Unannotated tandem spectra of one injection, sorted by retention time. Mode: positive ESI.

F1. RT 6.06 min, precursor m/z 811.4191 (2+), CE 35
#m/z (Th), I
1165.508, 209
793.605, 117
789.078, 95
788.351, 151
737.486, 368
736.773, 1000
722.805, 102
680.925, 200
680.215, 441
666.256, 143

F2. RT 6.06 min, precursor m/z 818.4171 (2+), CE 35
#m/z (Th), I
1221.467, 139
1165.558, 149
1164.559, 441
1065.461, 172
786.608, 1000
778.416, 130
777.789, 385
736.534, 612
680.043, 456
666.010, 165

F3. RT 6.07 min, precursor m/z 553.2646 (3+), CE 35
#m/z (Th), I
733.118, 227
701.605, 248
690.531, 1000
676.541, 347
631.986, 525
575.327, 229
541.966, 348
533.611, 217
457.240, 241
425.955, 217

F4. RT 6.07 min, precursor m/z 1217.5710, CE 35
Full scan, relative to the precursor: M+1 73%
#m/z (Th), I
1082.598, 505
1069.740, 374
1005.472, 876
767.441, 1000
620.396, 436
610.317, 373
608.648, 623

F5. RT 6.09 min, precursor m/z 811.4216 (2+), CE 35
#m/z (Th), I
1165.506, 199
1164.482, 88
1066.490, 103
788.497, 230
737.562, 306
736.767, 1000
722.871, 156
680.685, 508
680.026, 235
666.413, 186

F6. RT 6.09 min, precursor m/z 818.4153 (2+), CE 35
#m/z (Th), I
1221.462, 148
1165.586, 171
1164.468, 410
1065.404, 167
786.556, 1000
778.434, 165
777.784, 467
736.490, 627
680.007, 558
666.027, 161

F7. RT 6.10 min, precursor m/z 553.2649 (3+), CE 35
#m/z (Th), I
746.930, 383
701.629, 495
690.975, 1000
690.230, 832
676.508, 498
632.007, 804
621.791, 314
575.423, 538
547.293, 308
533.288, 475

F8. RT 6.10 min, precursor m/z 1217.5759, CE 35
#m/z (Th), I
972.710, 1000
821.588, 997
767.413, 626
541.651, 185

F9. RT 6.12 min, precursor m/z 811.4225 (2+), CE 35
#m/z (Th), I
1165.565, 176
1164.480, 92
793.695, 112
788.301, 167
737.029, 1000
736.426, 266
722.807, 135
680.515, 520
679.818, 107
666.198, 114

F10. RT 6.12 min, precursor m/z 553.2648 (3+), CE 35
#m/z (Th), I
733.092, 190
701.654, 207
690.543, 1000
632.602, 231
631.706, 321
575.459, 254
541.864, 264
538.357, 172
533.467, 228
457.162, 178

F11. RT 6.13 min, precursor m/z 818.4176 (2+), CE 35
#m/z (Th), I
1165.615, 180
1164.520, 427
1065.405, 220
994.450, 140
786.595, 1000
778.025, 618
736.566, 739
722.528, 141
680.035, 570
666.040, 170

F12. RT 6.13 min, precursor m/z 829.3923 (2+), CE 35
#m/z (Th), I
1075.357, 269
1059.317, 131
1058.306, 390
1057.344, 100
812.522, 138
797.427, 121
709.981, 371
701.021, 130
584.464, 177
583.375, 1000

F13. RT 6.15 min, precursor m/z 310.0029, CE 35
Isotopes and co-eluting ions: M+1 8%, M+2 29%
#m/z (Th), I
281.951, 1000
267.946, 540
247.071, 77
245.979, 646
244.022, 290
209.122, 64
208.094, 45
203.974, 180
202.106, 101
177.093, 52

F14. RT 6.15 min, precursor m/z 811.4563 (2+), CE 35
#m/z (Th), I
1222.553, 89
1165.500, 177
1164.544, 106
788.274, 161
737.461, 323
736.776, 1000
722.792, 145
680.976, 135
680.228, 522
666.238, 128

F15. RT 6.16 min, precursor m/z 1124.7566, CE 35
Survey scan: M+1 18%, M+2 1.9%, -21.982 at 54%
#m/z (Th), I
1106.580, 663
1078.782, 73
1067.103, 264
1066.377, 1000
1038.867, 90
995.572, 70
994.302, 91
819.572, 86
782.077, 56
723.503, 129

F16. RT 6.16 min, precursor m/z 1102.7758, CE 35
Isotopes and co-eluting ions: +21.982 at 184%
#m/z (Th), I
1084.573, 494
1044.478, 333
971.544, 117
893.257, 94
666.248, 1000
665.225, 674
648.270, 272
647.354, 232
486.289, 209
485.326, 143

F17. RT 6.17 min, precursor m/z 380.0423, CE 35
#m/z (Th), I
311.895, 1000

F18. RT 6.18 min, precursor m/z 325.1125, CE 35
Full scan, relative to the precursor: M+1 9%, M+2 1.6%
#m/z (Th), I
307.129, 56
288.788, 1000
271.025, 239
259.003, 109
258.205, 35
253.048, 85
247.174, 28
162.998, 131
144.979, 71
127.039, 71

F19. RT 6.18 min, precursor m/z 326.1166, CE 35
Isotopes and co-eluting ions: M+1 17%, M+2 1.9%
#m/z (Th), I
308.039, 73
290.000, 1000
289.134, 98
281.955, 149
272.178, 232
260.097, 94
254.251, 68
163.985, 68
145.934, 44
127.042, 48

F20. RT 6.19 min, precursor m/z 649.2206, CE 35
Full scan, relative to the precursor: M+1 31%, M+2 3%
#m/z (Th), I
486.333, 85
432.224, 23
379.100, 29
324.975, 1000
289.125, 89
279.062, 21
270.944, 41
258.840, 34
223.107, 23
217.027, 46

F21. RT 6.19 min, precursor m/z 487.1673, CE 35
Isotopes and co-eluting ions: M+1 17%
#m/z (Th), I
433.254, 39
430.977, 23
325.075, 1000
306.906, 51
288.831, 390
271.070, 56
259.049, 22
253.187, 48
189.049, 23
163.004, 33

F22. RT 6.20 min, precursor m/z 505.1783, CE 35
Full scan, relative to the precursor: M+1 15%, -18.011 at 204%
#m/z (Th), I
487.583, 179
486.765, 1000
423.847, 196
356.761, 189
342.879, 383
339.189, 244
326.129, 935
253.129, 129
242.012, 172
223.210, 257

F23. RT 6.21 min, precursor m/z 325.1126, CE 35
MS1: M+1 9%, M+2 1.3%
#m/z (Th), I
307.008, 71
288.883, 1000
288.269, 196
270.997, 307
258.999, 129
253.100, 82
247.171, 36
162.999, 147
145.071, 91
127.128, 70

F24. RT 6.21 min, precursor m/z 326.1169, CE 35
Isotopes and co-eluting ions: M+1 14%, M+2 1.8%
#m/z (Th), I
308.066, 89
289.932, 1000
289.278, 295
282.179, 81
272.060, 231
260.116, 70
253.972, 96
163.934, 76
162.916, 57
146.025, 46

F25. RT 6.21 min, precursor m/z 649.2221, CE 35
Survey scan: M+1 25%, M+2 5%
#m/z (Th), I
617.671, 23
486.572, 75
485.786, 45
420.848, 20
324.872, 1000
288.960, 240
271.047, 75
258.997, 33
225.075, 23
223.199, 95

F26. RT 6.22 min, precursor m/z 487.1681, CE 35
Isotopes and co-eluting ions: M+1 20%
#m/z (Th), I
325.035, 1000
324.240, 74
307.218, 23
288.936, 202
277.115, 24
271.042, 44
258.716, 54
253.240, 28
223.036, 36
163.052, 35

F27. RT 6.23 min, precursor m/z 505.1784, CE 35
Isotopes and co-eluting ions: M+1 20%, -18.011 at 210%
#m/z (Th), I
487.819, 92
461.216, 340
326.264, 729
325.052, 1000
289.910, 335
289.177, 215
253.057, 91
229.921, 186

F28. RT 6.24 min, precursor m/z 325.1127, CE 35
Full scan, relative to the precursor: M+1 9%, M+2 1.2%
#m/z (Th), I
307.114, 71
288.885, 1000
288.186, 117
271.005, 246
258.983, 126
253.025, 102
247.179, 39
162.892, 128
144.988, 79
127.041, 81

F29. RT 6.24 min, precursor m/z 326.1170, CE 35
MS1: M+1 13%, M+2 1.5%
#m/z (Th), I
308.138, 75
289.985, 1000
289.185, 112
271.966, 256
259.966, 131
259.040, 55
254.169, 84
164.071, 73
162.917, 79
145.013, 57

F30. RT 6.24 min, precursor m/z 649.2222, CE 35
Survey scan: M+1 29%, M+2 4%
#m/z (Th), I
486.880, 109
450.955, 21
324.929, 1000
307.289, 25
288.843, 282
271.116, 71
223.192, 31

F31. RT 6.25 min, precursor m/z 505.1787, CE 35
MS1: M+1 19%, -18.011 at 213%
#m/z (Th), I
486.967, 226
449.015, 136
397.978, 277
377.302, 191
325.404, 1000
299.071, 355
290.325, 116
253.110, 384
225.086, 397
208.228, 185

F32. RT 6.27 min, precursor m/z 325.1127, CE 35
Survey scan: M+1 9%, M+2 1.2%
#m/z (Th), I
307.090, 76
288.857, 1000
288.162, 133
271.028, 288
258.811, 139
253.029, 104
247.038, 52
162.941, 143
145.045, 89
127.136, 76

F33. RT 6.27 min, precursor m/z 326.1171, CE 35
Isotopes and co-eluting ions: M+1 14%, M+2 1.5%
#m/z (Th), I
308.090, 72
289.926, 1000
289.050, 95
282.120, 92
272.001, 294
260.069, 84
259.276, 64
254.106, 48
163.958, 74
162.918, 94

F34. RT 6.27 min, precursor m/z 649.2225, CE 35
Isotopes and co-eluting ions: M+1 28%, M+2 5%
#m/z (Th), I
558.153, 24
486.823, 162
324.966, 1000
324.110, 44
288.999, 165
288.307, 41
271.091, 105
253.126, 93
241.070, 52
223.243, 34

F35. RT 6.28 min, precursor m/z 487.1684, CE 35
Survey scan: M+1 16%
#m/z (Th), I
373.316, 21
324.954, 1000
289.299, 115
271.029, 163
253.053, 70
229.041, 21
223.042, 26
145.096, 55

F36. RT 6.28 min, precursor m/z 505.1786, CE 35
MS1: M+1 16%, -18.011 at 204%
#m/z (Th), I
487.857, 270
486.939, 434
485.916, 275
450.714, 407
445.321, 201
326.071, 1000
325.074, 420
289.099, 236
259.093, 304
151.007, 266

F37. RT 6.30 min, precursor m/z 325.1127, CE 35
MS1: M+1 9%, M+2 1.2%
#m/z (Th), I
306.995, 69
288.975, 1000
288.337, 224
271.065, 303
258.796, 160
253.077, 110
247.040, 37
162.964, 160
144.976, 98
127.149, 80

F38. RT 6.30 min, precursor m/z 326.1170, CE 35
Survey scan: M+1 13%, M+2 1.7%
#m/z (Th), I
308.018, 42
289.773, 1000
282.138, 127
271.954, 247
260.164, 90
254.071, 87
248.173, 47
241.749, 34
163.064, 80
145.938, 38

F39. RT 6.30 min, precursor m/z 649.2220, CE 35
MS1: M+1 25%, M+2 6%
#m/z (Th), I
486.584, 217
468.884, 21
325.004, 1000
306.378, 29
288.938, 281
271.051, 152
235.026, 28
222.783, 56

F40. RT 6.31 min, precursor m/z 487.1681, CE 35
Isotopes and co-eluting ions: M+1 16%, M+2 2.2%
#m/z (Th), I
326.326, 22
324.936, 1000
288.865, 173
270.953, 76
258.831, 56
253.003, 20
223.206, 30
163.013, 23

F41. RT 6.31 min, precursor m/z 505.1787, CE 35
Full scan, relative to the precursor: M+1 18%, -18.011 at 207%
#m/z (Th), I
488.953, 154
487.434, 722
486.550, 224
451.746, 160
401.319, 90
326.113, 1000
325.201, 717
311.308, 125
289.222, 77
236.218, 321

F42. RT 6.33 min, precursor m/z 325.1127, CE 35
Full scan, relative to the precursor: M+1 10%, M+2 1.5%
#m/z (Th), I
307.106, 56
288.831, 1000
271.019, 251
259.219, 43
253.107, 85
247.115, 30
222.920, 34
162.915, 119
145.106, 84
127.131, 49

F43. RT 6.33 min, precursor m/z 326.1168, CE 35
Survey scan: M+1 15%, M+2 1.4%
#m/z (Th), I
308.025, 62
289.838, 1000
282.086, 107
271.981, 241
260.022, 84
259.310, 45
253.962, 61
164.045, 84
162.892, 55
145.018, 73

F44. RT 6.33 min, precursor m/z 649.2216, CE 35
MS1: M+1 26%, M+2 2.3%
#m/z (Th), I
592.253, 35
486.842, 164
486.182, 55
324.985, 1000
288.942, 261
270.986, 62
259.182, 44
252.915, 54
247.112, 75
241.102, 58

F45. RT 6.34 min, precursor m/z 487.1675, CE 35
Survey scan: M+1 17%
#m/z (Th), I
450.988, 64
324.891, 1000
306.715, 40
288.716, 250
270.942, 104
252.994, 28
247.126, 43
145.094, 53

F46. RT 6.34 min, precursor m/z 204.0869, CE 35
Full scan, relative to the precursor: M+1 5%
#m/z (Th), I
186.094, 436
168.011, 1000
156.118, 241
150.121, 78
144.040, 52
138.136, 291
126.162, 348
114.137, 652
110.139, 24
96.111, 187

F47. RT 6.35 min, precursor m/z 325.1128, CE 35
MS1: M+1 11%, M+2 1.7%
#m/z (Th), I
307.115, 83
288.843, 1000
288.082, 114
271.016, 283
258.966, 144
252.951, 124
223.049, 43
163.011, 145
144.966, 75
127.121, 68

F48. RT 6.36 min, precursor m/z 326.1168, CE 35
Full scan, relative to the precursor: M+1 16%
#m/z (Th), I
307.866, 59
289.819, 1000
282.099, 129
272.004, 208
270.212, 40
254.052, 44
164.060, 62
162.833, 51
146.018, 42
127.070, 48

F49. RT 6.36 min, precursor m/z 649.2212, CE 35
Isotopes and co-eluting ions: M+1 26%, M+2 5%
#m/z (Th), I
487.289, 61
486.594, 285
411.195, 37
324.896, 1000
316.263, 70
306.970, 64
288.963, 211
271.192, 74
253.098, 35
240.916, 47

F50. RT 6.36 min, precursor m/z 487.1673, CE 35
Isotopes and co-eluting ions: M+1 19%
#m/z (Th), I
469.052, 23
450.856, 37
420.704, 29
324.945, 1000
288.929, 269
271.131, 110
253.122, 31
163.168, 40

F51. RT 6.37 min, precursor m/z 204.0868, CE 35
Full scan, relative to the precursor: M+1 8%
#m/z (Th), I
186.088, 491
168.025, 1000
156.128, 218
150.154, 71
144.049, 51
138.158, 296
126.049, 385
114.021, 679
96.068, 204

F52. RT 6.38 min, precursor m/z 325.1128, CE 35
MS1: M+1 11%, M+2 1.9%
#m/z (Th), I
306.986, 67
288.811, 1000
271.002, 252
258.789, 134
253.028, 84
247.056, 39
216.939, 32
163.057, 141
145.060, 86
127.054, 65

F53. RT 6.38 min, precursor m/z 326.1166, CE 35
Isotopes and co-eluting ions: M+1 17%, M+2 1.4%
#m/z (Th), I
308.120, 124
290.074, 1000
282.042, 229
272.122, 308
269.142, 96
259.896, 194
258.989, 82
254.164, 117
163.983, 61
162.956, 119

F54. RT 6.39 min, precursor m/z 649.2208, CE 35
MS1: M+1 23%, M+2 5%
#m/z (Th), I
630.810, 126
537.191, 55
487.115, 99
486.495, 59
469.169, 67
433.230, 139
420.821, 72
325.046, 1000
288.860, 212
271.151, 225

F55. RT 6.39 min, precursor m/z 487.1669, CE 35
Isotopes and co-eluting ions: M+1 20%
#m/z (Th), I
469.333, 35
374.851, 31
325.003, 1000
324.380, 87
288.985, 277
252.977, 40
223.230, 34
192.952, 24
163.167, 52
144.873, 34

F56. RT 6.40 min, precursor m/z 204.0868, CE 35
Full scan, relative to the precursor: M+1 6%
#m/z (Th), I
186.057, 486
168.030, 1000
156.117, 212
150.129, 84
144.062, 48
138.053, 278
127.073, 30
126.060, 342
114.106, 654
96.027, 208

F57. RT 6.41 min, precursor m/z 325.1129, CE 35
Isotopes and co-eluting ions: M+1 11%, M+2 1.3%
#m/z (Th), I
306.988, 67
288.787, 1000
271.125, 253
258.925, 96
258.138, 40
252.975, 94
247.132, 35
163.014, 130
145.028, 73
127.171, 66

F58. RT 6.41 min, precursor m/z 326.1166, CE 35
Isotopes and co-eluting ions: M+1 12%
#m/z (Th), I
308.103, 70
289.892, 1000
282.019, 108
272.012, 210
269.290, 41
259.737, 120
254.091, 122
163.983, 43
162.933, 38
145.157, 53

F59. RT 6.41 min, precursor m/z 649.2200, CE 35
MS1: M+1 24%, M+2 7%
#m/z (Th), I
487.145, 429
486.358, 684
451.353, 86
450.661, 114
325.066, 1000
324.356, 146
306.761, 88
271.110, 170
222.929, 117
199.230, 354

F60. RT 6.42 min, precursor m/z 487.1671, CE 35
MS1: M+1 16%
#m/z (Th), I
450.999, 38
324.925, 1000
307.156, 43
288.794, 146
271.003, 29
253.040, 75
223.107, 42
211.062, 32
163.080, 33
161.189, 25

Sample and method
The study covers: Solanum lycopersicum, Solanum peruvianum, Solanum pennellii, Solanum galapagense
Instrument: LTQ-FT (Thermo Fisher Scientific)
This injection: organism: Solanum galapagense; tissue: fruit; cultivar: LA1408
Dataset: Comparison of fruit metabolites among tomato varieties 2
